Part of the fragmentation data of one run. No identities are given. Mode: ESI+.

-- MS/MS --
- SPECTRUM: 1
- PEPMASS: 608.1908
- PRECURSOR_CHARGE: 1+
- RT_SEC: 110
104.0707;2%, 134.0324;10%, 266.0746;54%, 365.1051;100%, 402.1605;1%

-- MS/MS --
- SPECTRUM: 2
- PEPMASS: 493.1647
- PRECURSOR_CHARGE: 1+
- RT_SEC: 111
134.0324;85%, 250.0795;100%, 266.0748;52%

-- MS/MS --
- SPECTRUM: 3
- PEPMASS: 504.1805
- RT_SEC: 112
87.1052;2%, 134.0327;15%, 160.0349;3%, 226.8388;3%, 243.0635;5%
250.0795;62%, 252.0665;5%, 277.0891;100%, 324.0882;4%, 333.0948;10%
353.0742;9%, 355.1052;3%, 371.0863;3%

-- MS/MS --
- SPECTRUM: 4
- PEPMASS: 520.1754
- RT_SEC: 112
76.0219;3%, 82.9149;4%, 266.0744;24%, 277.0891;100%, 300.0621;4%
323.0645;7%, 335.1963;7%, 335.2412;10%, 369.0471;19%

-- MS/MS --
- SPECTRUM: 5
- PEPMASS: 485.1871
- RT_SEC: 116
182.0812;3%, 184.1692;2%, 223.1505;2%, 250.0705;11%, 251.0743;11%
263.1099;2%, 304.1177;2%, 304.1896;4%, 305.1200;4%, 305.1501;4%
305.1936;14%, 322.1280;39%, 322.2001;11%, 323.1315;100%, 323.2036;25%
439.2496;3%, 467.2481;3%, 485.1824;53%

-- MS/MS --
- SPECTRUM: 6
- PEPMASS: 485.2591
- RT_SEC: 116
132.1021;1%, 182.0809;2%, 184.1696;2%, 250.0710;9%, 251.0738;14%
263.1100;3%, 277.1259;2%, 304.1917;5%, 305.1197;3%, 305.1502;4%
305.1936;14%, 322.1282;38%, 322.2009;10%, 323.1315;100%, 323.2035;25%
439.2504;2%, 467.2469;3%, 485.2572;56%

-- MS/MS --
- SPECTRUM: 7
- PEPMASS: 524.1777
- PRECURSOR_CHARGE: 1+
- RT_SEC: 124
107.9522;3%, 120.0809;54%, 149.0589;3%, 154.0107;3%, 163.0391;22%
166.0861;100%, 203.7725;3%, 215.0300;3%, 257.0617;3%, 302.9451;3%
335.1557;11%, 335.1922;3%, 335.2183;4%, 423.9764;3%

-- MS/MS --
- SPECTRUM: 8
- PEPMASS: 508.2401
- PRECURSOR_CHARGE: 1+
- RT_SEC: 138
68.0518;2%, 86.0970;40%, 132.1019;100%, 179.0710;4%, 191.0694;4%
311.1116;22%

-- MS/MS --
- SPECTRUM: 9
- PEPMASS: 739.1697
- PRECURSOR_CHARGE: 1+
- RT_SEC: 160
82.9049;6%, 85.8820;3%, 96.8552;3%, 156.8146;4%, 163.0382;4%
174.1570;4%, 185.0215;4%, 219.0470;33%, 307.8335;3%, 335.1812;7%
335.2215;14%, 381.0786;100%, 395.0312;3%, 554.8807;4%

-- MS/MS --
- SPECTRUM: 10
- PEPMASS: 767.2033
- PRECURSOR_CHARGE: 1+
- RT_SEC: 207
93.9113;3%, 113.1437;4%, 154.0847;3%, 177.0544;12%, 199.0369;8%
211.1690;3%, 219.0475;37%, 335.1287;8%, 335.1716;14%, 395.0945;100%
395.1418;7%, 580.9221;5%, 746.2677;8%

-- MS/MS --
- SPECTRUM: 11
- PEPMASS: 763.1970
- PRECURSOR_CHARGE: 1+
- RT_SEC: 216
103.9878;2%, 131.9769;2%, 153.0738;2%, 163.0381;3%, 197.0533;2%
246.8150;2%, 261.0641;9%, 279.0748;32%, 297.0849;4%, 303.0749;20%
321.0852;100%, 345.0852;24%, 361.1168;3%, 363.0958;35%, 389.1414;14%
397.1473;12%, 405.1040;20%, 423.1156;5%

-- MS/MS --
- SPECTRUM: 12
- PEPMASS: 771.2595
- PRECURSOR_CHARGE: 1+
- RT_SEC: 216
59.0344;1%, 163.0385;3%, 182.1716;2%, 261.0650;7%, 279.0752;21%
292.9739;2%, 294.9333;2%, 297.0854;3%, 303.0740;22%, 321.0854;100%
339.0927;2%, 345.0851;19%, 361.1165;4%, 363.0963;34%, 405.1067;31%
423.1181;9%, 638.7085;2%

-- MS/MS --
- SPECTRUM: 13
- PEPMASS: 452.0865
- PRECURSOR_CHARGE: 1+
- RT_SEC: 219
85.0285;4%, 177.0544;10%, 218.0813;15%, 269.0327;4%, 272.1276;100%
290.1021;13%, 290.1380;70%, 290.1743;22%, 309.0244;4%, 311.0432;12%
335.1079;4%, 335.1419;7%, 335.1765;7%, 351.0384;6%, 369.0485;8%
411.0595;7%, 429.0681;6%, 434.1442;6%

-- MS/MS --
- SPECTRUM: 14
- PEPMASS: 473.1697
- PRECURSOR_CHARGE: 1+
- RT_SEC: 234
73.0289;1%, 85.0286;1%, 85.0654;4%, 219.0177;2%, 265.1115;2%
283.1210;4%, 301.2482;1%, 307.1214;26%, 307.1569;2%, 325.1317;16%
335.1148;1%, 335.1480;2%, 419.3257;2%, 427.1636;100%, 437.3358;2%
438.3227;1%, 445.1757;1%, 455.3506;2%

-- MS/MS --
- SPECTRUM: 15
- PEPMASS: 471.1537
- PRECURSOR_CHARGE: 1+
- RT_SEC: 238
88.0749;4%, 128.8538;4%, 147.0444;8%, 158.9970;10%, 193.0480;10%
305.1063;21%, 323.1154;52%, 335.1233;9%, 341.1255;9%, 365.1276;24%
425.1478;100%, 443.1596;5%, 471.1570;10%

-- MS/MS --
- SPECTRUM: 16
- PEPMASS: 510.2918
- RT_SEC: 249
85.0290;2%, 93.0705;3%, 107.0856;2%, 115.0391;3%, 135.1169;7%
136.0616;2%, 145.0492;2%, 153.1272;2%, 181.0488;2%, 288.0862;100%
312.1942;2%, 316.0809;46%, 330.2046;4%, 348.1078;54%, 348.2165;50%
450.1375;5%, 478.1304;3%, 492.2431;4%

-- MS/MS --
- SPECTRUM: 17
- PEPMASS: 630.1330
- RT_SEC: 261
129.0546;31%, 219.0175;16%, 288.1226;77%, 303.0495;100%, 304.0528;9%
306.1328;17%, 325.0568;12%, 334.0621;38%, 347.0643;8%, 377.0171;17%
401.0173;9%, 419.0285;14%, 450.1754;61%, 468.1860;47%, 476.0783;37%
476.5805;8%, 485.0380;16%, 503.0488;13%

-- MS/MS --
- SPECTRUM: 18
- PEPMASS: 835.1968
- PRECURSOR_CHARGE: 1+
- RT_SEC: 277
201.0082;2%, 219.0172;13%, 237.0279;11%, 275.0224;2%, 293.0326;7%
311.0434;2%, 317.0334;7%, 321.0275;2%, 329.0331;4%, 335.0429;4%
347.0438;4%, 359.0440;1%, 361.0596;3%, 419.0643;46%, 436.1033;1%
437.0748;100%, 455.0856;69%, 478.1033;5%

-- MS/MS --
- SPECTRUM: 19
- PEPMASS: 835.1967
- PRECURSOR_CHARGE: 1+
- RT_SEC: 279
111.9520;2%, 219.0182;10%, 237.0275;10%, 250.7537;2%, 293.0333;4%
317.0329;3%, 329.0332;4%, 335.0439;5%, 335.1883;2%, 347.0433;6%
361.0565;3%, 419.0645;41%, 436.1032;3%, 437.0745;100%, 455.0852;73%
478.1018;4%, 670.5172;3%, 746.1994;3%

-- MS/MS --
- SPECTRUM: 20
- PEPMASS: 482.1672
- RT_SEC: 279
232.0602;6%, 244.0602;5%, 248.0550;10%, 248.0917;2%, 260.0914;8%
262.0703;2%, 272.0915;2%, 274.1078;5%, 274.1439;2%, 290.1024;2%
302.1025;28%, 302.1389;50%, 310.1061;2%, 320.1128;100%, 320.1484;11%
452.1702;1%, 464.1913;41%, 482.1624;82%

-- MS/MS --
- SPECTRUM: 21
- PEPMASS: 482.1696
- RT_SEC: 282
248.0914;5%, 272.0916;2%, 287.1147;4%, 302.1380;100%, 310.1064;1%
320.1124;3%, 320.1481;23%, 452.1697;1%, 464.1911;18%

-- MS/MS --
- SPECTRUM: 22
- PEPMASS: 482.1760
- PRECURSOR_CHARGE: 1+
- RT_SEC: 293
191.0697;5%, 248.0913;4%, 264.0862;30%, 272.0914;51%, 273.0993;10%
274.1075;6%, 298.1068;14%, 302.1018;8%, 302.1381;35%, 310.1069;38%
320.1129;10%, 320.1486;80%, 328.1179;4%, 332.1487;47%, 350.1589;10%
452.1700;25%, 464.1697;85%, 482.1799;100%

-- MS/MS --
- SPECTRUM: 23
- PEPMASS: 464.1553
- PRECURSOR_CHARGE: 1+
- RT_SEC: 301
85.0291;1%, 220.0611;1%, 232.0602;7%, 246.0396;1%, 252.0654;2%
262.1068;2%, 274.1070;13%, 284.0916;4%, 302.1020;58%, 404.1301;1%
449.1300;1%, 464.1525;100%

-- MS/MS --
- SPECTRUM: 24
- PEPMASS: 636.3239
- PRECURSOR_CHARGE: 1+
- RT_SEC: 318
55.0185;2%, 97.0286;4%, 97.0652;16%, 115.0757;3%, 127.0392;4%
136.0617;100%, 232.1191;7%, 241.1066;7%, 250.1296;12%, 259.1167;5%
294.1192;5%, 316.2129;3%, 376.1614;11%, 394.1717;18%, 420.1510;3%
438.1618;17%, 574.3225;5%, 618.3111;15%

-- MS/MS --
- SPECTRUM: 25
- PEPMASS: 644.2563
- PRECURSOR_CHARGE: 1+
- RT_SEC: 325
97.0288;5%, 97.0651;14%, 105.0338;7%, 115.0756;4%, 127.0390;4%
136.0617;100%, 189.0911;4%, 232.1191;7%, 241.1067;8%, 250.1295;13%
259.1178;3%, 294.1195;5%, 376.1609;14%, 394.1713;8%, 420.1507;4%
438.1615;17%, 478.2295;3%, 522.2186;6%

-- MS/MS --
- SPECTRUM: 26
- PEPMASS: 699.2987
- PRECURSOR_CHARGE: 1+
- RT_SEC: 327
136.0618;3%, 222.0983;3%, 232.0595;4%, 232.1191;2%, 241.1069;2%
250.1296;5%, 262.1064;3%, 288.1219;2%, 306.1331;14%, 316.1540;100%
334.1263;2%, 334.1646;25%, 334.2047;1%, 348.1309;2%, 366.1416;6%
376.1617;4%, 394.1708;16%, 699.2942;4%

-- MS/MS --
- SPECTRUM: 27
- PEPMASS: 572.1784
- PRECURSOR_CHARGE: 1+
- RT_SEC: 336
53.0663;2%, 105.0339;13%, 240.1009;5%, 266.0476;4%, 301.8940;3%
307.9572;3%, 324.1591;4%, 335.2245;6%, 335.2611;6%, 354.0254;2%
354.0637;67%, 410.1266;100%

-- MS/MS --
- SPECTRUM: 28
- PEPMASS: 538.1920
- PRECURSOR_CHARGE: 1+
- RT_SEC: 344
68.9132;2%, 152.0567;6%, 201.8820;2%, 234.0756;55%, 266.1256;4%
290.1382;100%, 337.8043;2%, 392.1560;10%, 410.1681;11%, 428.1766;3%
449.2931;2%, 538.1914;6%

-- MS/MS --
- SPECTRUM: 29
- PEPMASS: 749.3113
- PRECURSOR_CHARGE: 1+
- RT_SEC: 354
140.9257;2%, 157.1600;1%, 209.8631;1%, 233.8113;2%, 297.0935;16%
311.1339;2%, 316.1540;100%, 338.1355;2%, 340.1518;60%, 432.1476;26%
445.2843;1%, 614.2560;52%, 749.3102;48%

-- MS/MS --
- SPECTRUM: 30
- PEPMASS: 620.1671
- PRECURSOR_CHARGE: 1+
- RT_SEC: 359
237.0281;2%, 316.1539;34%, 362.0907;2%, 380.1011;3%, 390.1207;7%
392.1017;3%, 408.1353;5%, 414.1220;4%, 416.1396;9%, 432.1335;8%
434.1486;2%, 444.1331;3%, 464.1226;13%, 482.1335;8%, 534.1644;100%
552.1739;12%, 576.1798;26%, 620.1736;31%

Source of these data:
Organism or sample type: Ptelea trifoliata
MS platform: Orbitrap Fusion
Sample: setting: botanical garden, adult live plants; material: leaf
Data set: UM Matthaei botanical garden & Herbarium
